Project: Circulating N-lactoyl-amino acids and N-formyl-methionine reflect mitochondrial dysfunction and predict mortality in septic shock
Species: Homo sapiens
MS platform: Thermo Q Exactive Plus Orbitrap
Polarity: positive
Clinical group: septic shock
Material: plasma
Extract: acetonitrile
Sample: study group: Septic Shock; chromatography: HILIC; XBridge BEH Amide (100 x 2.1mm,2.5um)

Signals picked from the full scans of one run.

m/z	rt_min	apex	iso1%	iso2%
388.074	5.31	1.1e6	-	-
215.139	5.31	9.1e5	9	-
267.120	5.31	7.4e5	-	-
432.064	5.31	6.5e5	-	-
706.233	5.31	4.9e5	-	-
100.076	5.31	3.7e5	-	-
227.128	5.31	3.7e5	-	-
304.158	5.31	3.2e5	-	-
102.055	5.31	3.0e5	-	-
227.103	5.31	2.8e5	-	-
218.060	5.31	2.3e5	-	-
252.143	5.31	2.0e5	-	-
503.279	5.31	1.7e5	-	-
332.102	5.31	1.5e5	-	-
170.092	5.31	1.5e5	-	-
194.103	5.31	1.4e5	-	-
226.155	5.31	1.1e5	-	-
233.063	5.33	1.4e6	-	-
261.102	5.33	1.2e6	9	-
277.089	5.33	1.2e6	-	-
277.097	5.33	6.5e5	-	-
88.076	5.33	6.5e5	-	-
195.038	5.33	5.3e5	-	-
230.186	5.33	4.7e5	-	-
93.065	5.33	4.2e5	-	-
75.055	5.33	2.1e5	-	-
216.098	5.33	2.0e5	-	-
125.071	5.33	1.5e5	-	-
99.055	5.33	1.5e5	-	-
178.107	5.33	1.3e5	-	-
231.145	5.33	1.1e5	-	-
178.119	5.33	7.6e4	-	-
230.139	5.33	7.4e4	-	-
160.108	5.35	1.2e6	-	-
407.221	5.35	8.3e5	-	-
279.048	5.35	7.0e5	-	-
194.118	5.35	5.0e5	13	-
378.140	5.35	4.5e5	-	-
221.025	5.35	3.6e5	-	-
74.096	5.35	2.4e5	-	-
117.066	5.35	2.2e5	-	-
76.076	5.35	1.8e5	-	-
131.082	5.35	1.1e5	-	-
117.102	5.35	9.8e4	-	-
101.071	5.35	8.4e4	-	-
245.107	5.37	8.5e5	-	-
200.128	5.37	7.2e5	-	-
265.112	5.37	2.3e5	-	-
198.053	5.39	9.5e5	-	-
283.063	5.39	8.3e5	-	-
282.903	5.39	4.9e5	-	-
226.972	5.39	2.0e5	-	-
78.956	5.39	1.8e5	-	-
244.948	5.41	9.1e5	-	-
256.982	5.41	9.0e5	-	-
218.993	5.41	7.5e5	-	-
179.982	5.41	5.2e5	-	-
242.079	5.41	4.7e5	-	-
279.110	5.41	3.7e5	-	-
263.002	5.41	3.3e5	-	-
212.956	5.41	2.8e5	-	-
277.960	5.41	2.5e5	-	-
269.109	5.41	1.6e5	-	-
246.946	5.41	1.6e5	-	-
196.961	5.41	1.2e5	-	-
232.074	5.41	1.2e5	-	-
191.982	5.41	1.2e5	-	-
234.929	5.43	6.6e5	-	-
166.951	5.43	5.4e5	-	-
632.782	5.43	3.5e5	-	-
220.942	5.43	3.1e5	-	-
169.961	5.43	2.2e5	-	-
342.925	5.43	1.9e5	-	-
340.056	5.43	1.9e5	-	-
510.741	5.43	1.6e5	-	-
317.004	5.43	1.6e5	-	-
531.975	5.43	1.5e5	-	-
617.065	5.43	1.4e5	-	-
186.072	5.43	1.1e5	-	-
148.940	5.43	1.1e5	-	-
334.815	5.43	8.3e4	-	-
122.925	5.45	1.1e6	-	-
84.911	5.45	5.3e5	-	-
766.714	5.45	3.7e5	-	-
610.851	5.45	3.7e5	-	-
706.694	5.45	3.4e5	52	67
158.021	5.45	3.4e5	-	-
365.087	5.45	3.4e5	-	-
474.783	5.45	3.3e5	-	-
356.855	5.45	2.8e5	-	-
109.917	5.45	2.5e5	-	-
86.909	5.45	2.4e5	-	-
902.650	5.45	2.3e5	-	-
855.659	5.45	2.1e5	-	-
589.749	5.45	1.9e5	-	-
258.981	5.45	1.8e5	-	-
146.118	5.45	1.6e5	-	-
612.809	5.45	1.5e5	-	-
933.665	5.45	1.4e5	-	-
276.868	5.45	1.0e5	-	-
312.061	5.45	1.0e5	-	-
276.908	5.45	8.1e4	-	-
532.845	5.47	1.5e6	10	-
822.779	5.47	1.4e6	24	65
630.823	5.47	1.3e6	20	-
486.837	5.47	1.3e6	9	47
214.084	5.47	1.3e6	-	-
862.714	5.47	1.2e6	40	83
318.879	5.47	1.2e6	-	-
434.867	5.47	1.1e6	13	-
414.897	5.47	1.1e6	-	-
180.872	5.47	1.0e6	-	-
960.691	5.47	8.0e5	26	104
472.786	5.47	7.8e5	-	-
194.905	5.47	7.2e5	-	-
630.782	5.47	7.2e5	-	-
220.902	5.47	6.5e5	-	-
716.748	5.47	6.2e5	45	-
920.756	5.47	5.6e5	-	-
512.874	5.47	5.4e5	-	-
586.813	5.47	5.1e5	-	-
294.880	5.47	5.0e5	-	-
121.923	5.47	4.6e5	-	-
376.825	5.47	4.5e5	-	-
728.801	5.47	4.2e5	-	-
617.771	5.47	4.2e5	-	-
618.771	5.47	4.2e5	51	-
804.672	5.47	4.1e5	36	67
922.754	5.47	4.0e5	-	-
532.806	5.47	4.0e5	-	-
428.795	5.47	3.7e5	-	-
670.736	5.47	3.5e5	-	-
835.689	5.47	3.4e5	-	-
570.762	5.47	3.4e5	-	-
624.749	5.47	3.2e5	-	-
834.691	5.47	3.2e5	-	-
687.726	5.47	3.2e5	-	-
376.806	5.47	3.1e5	-	-
815.724	5.47	3.0e5	-	-
180.966	5.47	3.0e5	-	-
814.724	5.47	3.0e5	-	-
686.728	5.47	2.9e5	-	-
737.713	5.47	2.8e5	-	-
786.699	5.47	2.8e5	-	-
639.735	5.47	2.7e5	37	-
785.702	5.47	2.7e5	-	-
514.833	5.47	2.7e5	-	-
416.855	5.47	2.4e5	-	-
514.872	5.47	2.4e5	-	-
735.717	5.47	2.4e5	-	-
572.761	5.47	2.2e5	-	-
612.850	5.47	2.2e5	-	-
610.716	5.47	2.2e5	-	-
572.779	5.47	2.1e5	-	-
637.740	5.47	2.1e5	-	-
180.878	5.47	2.0e5	-	-
454.832	5.47	2.0e5	-	-
534.805	5.47	2.0e5	-	-
883.680	5.47	1.9e5	-	-
434.849	5.47	1.9e5	-	-
308.850	5.47	1.8e5	-	-
632.802	5.47	1.7e5	-	-
632.761	5.47	1.7e5	-	-
717.249	5.47	1.5e5	-	-
854.658	5.47	1.5e5	-	-
534.786	5.47	1.2e5	-	-
377.088	5.47	1.1e5	-	-
80.532	5.47	1.1e5	-	-
634.760	5.47	1.0e5	-	-
256.300	5.47	9.5e4	-	-
330.819	5.49	1.2e6	-	-
374.809	5.49	9.4e5	-	-
584.815	5.49	7.6e5	-	-
112.896	5.49	7.5e5	-	-
388.860	5.49	5.4e5	-	-
77.927	5.49	5.2e5	-	-
736.714	5.49	3.5e5	-	-
138.933	5.49	3.4e5	-	-
608.718	5.49	3.3e5	-	-
474.803	5.49	3.2e5	-	-
715.749	5.49	3.0e5	-	-
320.877	5.49	2.9e5	-	-
670.757	5.49	2.9e5	-	-
328.056	5.49	2.8e5	-	-
114.893	5.49	2.5e5	-	-
826.777	5.49	2.5e5	-	-
768.715	5.49	2.5e5	-	-
964.682	5.49	2.5e5	-	-
236.903	5.49	2.4e5	-	-
696.781	5.49	2.4e5	-	-
404.879	5.49	2.4e5	-	-
813.726	5.49	2.2e5	-	-
526.772	5.49	2.0e5	-	-
83.222	5.49	1.9e5	-	-
434.830	5.49	1.6e5	-	-
136.070	5.49	1.6e5	-	-
137.818	5.49	1.5e5	-	-
124.923	5.49	1.4e5	-	-
924.752	5.49	1.3e5	-	-
121.916	5.49	1.1e5	-	-
138.920	5.51	8.7e5	-	-
432.851	5.51	4.5e5	-	-
176.885	5.51	4.1e5	-	-
265.035	5.51	3.8e5	-	-
306.902	5.51	3.0e5	-	-
416.895	5.51	2.8e5	-	-
79.990	5.51	2.4e5	-	-
98.926	5.51	2.4e5	-	-
268.946	5.51	2.1e5	-	-
140.942	5.51	2.1e5	-	-
236.905	5.51	1.8e5	-	-
634.783	5.51	1.8e5	-	-
315.879	5.51	1.5e5	-	-
722.726	5.51	1.3e5	-	-
222.900	5.51	1.2e5	-	-
332.694	5.51	1.2e5	-	-
123.920	5.51	1.1e5	-	-
459.898	5.53	1.5e6	-	-
655.852	5.53	1.3e6	15	41
557.875	5.53	1.3e6	-	-
562.883	5.53	1.3e6	-	-
660.863	5.53	1.2e6	-	-
132.066	5.53	1.0e6	-	-
687.888	5.53	9.7e5	-	-
491.934	5.53	7.3e5	-	-
756.838	5.53	6.1e5	-	-
502.842	5.53	6.0e5	-	-
559.873	5.53	5.6e5	-	-
461.896	5.53	5.5e5	-	-
689.888	5.53	5.3e5	-	-
207.978	5.53	5.2e5	-	-
136.887	5.53	4.8e5	-	-
562.863	5.53	4.6e5	-	-
136.922	5.53	4.5e5	-	-
594.920	5.53	4.3e5	-	-
698.796	5.53	4.1e5	-	-
796.773	5.53	3.9e5	-	-
368.927	5.53	3.9e5	-	-
136.957	5.53	3.4e5	-	-
518.874	5.53	3.2e5	-	-
758.839	5.53	3.1e5	-	-
600.818	5.53	2.7e5	-	-
894.750	5.53	2.6e5	-	-
564.881	5.53	2.6e5	-	-
464.887	5.53	2.6e5	-	-
700.797	5.53	2.5e5	-	-
695.784	5.53	2.5e5	-	-
321.908	5.53	2.2e5	-	-
793.762	5.53	1.9e5	-	-
390.859	5.53	1.9e5	-	-
216.063	5.53	1.7e5	-	-
597.808	5.53	1.5e5	-	-
288.955	5.53	1.2e5	-	-
246.900	5.53	1.2e5	-	-
176.796	5.53	1.0e5	-	-
176.849	5.53	9.5e4	-	-
404.866	5.54	1.3e6	-	-
224.943	5.54	1.1e6	-	-
690.898	5.54	1.0e6	-	-
592.921	5.54	9.0e5	-	-
319.910	5.54	8.2e5	-	-
286.957	5.54	8.1e5	-	-
589.911	5.54	8.0e5	-	-
494.944	5.54	7.9e5	-	-
221.933	5.54	5.5e5	-	-
692.898	5.54	5.4e5	-	-
395.955	5.54	5.4e5	-	-
324.918	5.54	5.2e5	-	-
398.966	5.54	4.9e5	-	-
306.889	5.54	4.7e5	-	-
92.062	5.54	4.4e5	-	-
401.856	5.54	4.4e5	-	-
366.911	5.54	4.3e5	-	-
300.989	5.54	4.2e5	-	-
406.864	5.54	3.8e5	-	-
172.973	5.54	3.6e5	-	-
591.910	5.54	3.6e5	-	-
410.048	5.54	3.2e5	-	-
176.935	5.54	3.0e5	-	-
136.925	5.54	3.0e5	-	-
196.060	5.54	3.0e5	-	-
188.935	5.54	2.6e5	-	-
499.832	5.54	2.3e5	-	-
504.840	5.54	2.3e5	-	-
303.879	5.54	2.1e5	-	-
362.856	5.54	2.1e5	-	-
363.901	5.54	2.0e5	-	-
182.888	5.54	1.3e5	-	-
441.958	5.56	1.1e6	-	-
376.018	5.56	8.2e5	-	-
539.935	5.56	5.3e5	-	-
473.995	5.56	5.1e5	-	-
244.901	5.56	5.1e5	-	-
209.987	5.56	4.1e5	-	-
136.959	5.56	3.6e5	-	-
176.882	5.56	3.6e5	-	-
206.946	5.56	2.7e5	-	-
179.877	5.56	2.5e5	-	-
94.933	5.56	2.4e5	-	-
338.851	5.56	9.2e4	-	-
528.771	5.56	8.8e4	-	-
137.048	5.56	8.3e4	-	-
308.984	5.58	8.1e5	-	-
216.042	5.58	6.1e5	-	-
175.050	5.58	5.2e5	-	-
152.022	5.58	3.0e5	-	-
336.853	5.58	2.8e5	-	-
155.082	5.58	8.8e4	-	-
136.947	5.60	1.3e6	-	-
214.084	5.60	6.9e5	-	-
351.069	5.60	6.7e5	-	-
241.095	5.60	5.3e5	-	-
668.736	5.60	3.4e5	-	-
203.139	5.60	3.3e5	-	-
330.140	5.60	2.3e5	-	-
140.918	5.60	1.5e5	-	-
670.716	5.60	1.4e5	-	-
405.079	5.62	1.1e6	-	-
396.022	5.62	8.5e5	-	-
232.842	5.62	8.0e5	-	-
276.832	5.62	7.0e5	-	-
210.122	5.62	3.8e5	-	-
412.764	5.62	3.4e5	-	-
234.840	5.62	2.2e5	-	-
474.764	5.62	2.1e5	-	-
414.762	5.62	1.4e5	-	-
534.786	5.62	1.2e5	-	-
208.119	5.64	1.3e6	-	-
540.392	5.64	1.1e6	-	-
102.055	5.64	9.5e5	-	-
176.128	5.64	9.0e5	-	-
314.787	5.64	7.4e5	-	-
178.951	5.64	6.2e5	-	-
376.788	5.64	5.5e5	-	-
197.975	5.64	4.4e5	-	-
316.785	5.64	3.2e5	-	-
201.066	5.64	3.2e5	-	-
118.061	5.64	2.7e5	-	-
278.830	5.64	2.4e5	-	-
476.744	5.64	1.8e5	-	-
338.832	5.64	1.7e5	-	-
370.754	5.64	1.7e5	-	-
378.786	5.64	1.4e5	-	-
229.118	5.64	1.2e5	-	-
180.087	5.64	8.2e4	-	-
74.060	5.66	8.7e5	-	-
246.237	5.66	8.0e5	-	-
233.933	5.66	4.7e5	-	-
175.108	5.66	2.3e5	-	-
414.743	5.66	2.2e5	-	-
84.044	5.66	1.7e5	-	-
638.700	5.66	1.3e5	-	-
478.743	5.66	1.0e5	-	-
118.123	5.66	7.9e4	-	-
317.056	5.68	1.4e6	-	-
237.181	5.68	1.0e6	-	-
163.110	5.68	9.6e5	-	-
172.166	5.68	7.9e5	-	-
160.133	5.68	6.5e5	-	-
103.039	5.68	3.6e5	-	-
124.087	5.68	3.2e5	-	-
241.155	5.68	2.8e5	-	-
78.956	5.68	1.4e5	-	-
229.155	5.70	1.6e6	-	-
83.060	5.70	1.2e6	-	-
266.109	5.70	9.6e5	-	-
274.910	5.70	7.7e5	-	-
382.949	5.72	1.5e6	-	-
122.964	5.72	1.1e6	-	-
125.021	5.72	1.1e6	-	-
266.923	5.72	1.1e6	-	-
282.071	5.72	1.0e6	-	-
291.128	5.72	8.0e5	-	-
694.987	5.74	1.3e6	17	-
255.033	5.74	1.0e6	-	-
328.035	5.74	8.4e5	-	-
257.143	5.74	8.2e5	-	-
348.100	5.74	8.0e5	-	-
246.033	5.74	7.5e5	-	-
301.035	5.74	7.2e5	-	-
587.957	5.74	6.8e5	-	-
669.960	5.74	6.7e5	-	-
335.095	5.74	6.4e5	-	-
165.100	5.74	6.4e5	-	-
182.058	5.74	6.4e5	-	-
858.993	5.74	6.1e5	-	-
288.079	5.74	5.4e5	-	-
285.179	5.74	5.3e5	-	-
698.981	5.74	5.0e5	-	-
410.039	5.74	4.6e5	-	-
166.084	5.74	4.6e5	-	-
357.157	5.74	4.4e5	-	-
505.954	5.74	4.1e5	-	-
882.954	5.74	3.9e5	-	-
76.039	5.74	3.8e5	-	-
430.104	5.74	3.8e5	-	-
751.963	5.74	3.7e5	-	-
206.076	5.74	2.7e5	-	-
452.085	5.74	2.2e5	-	-
361.020	5.74	2.1e5	-	-
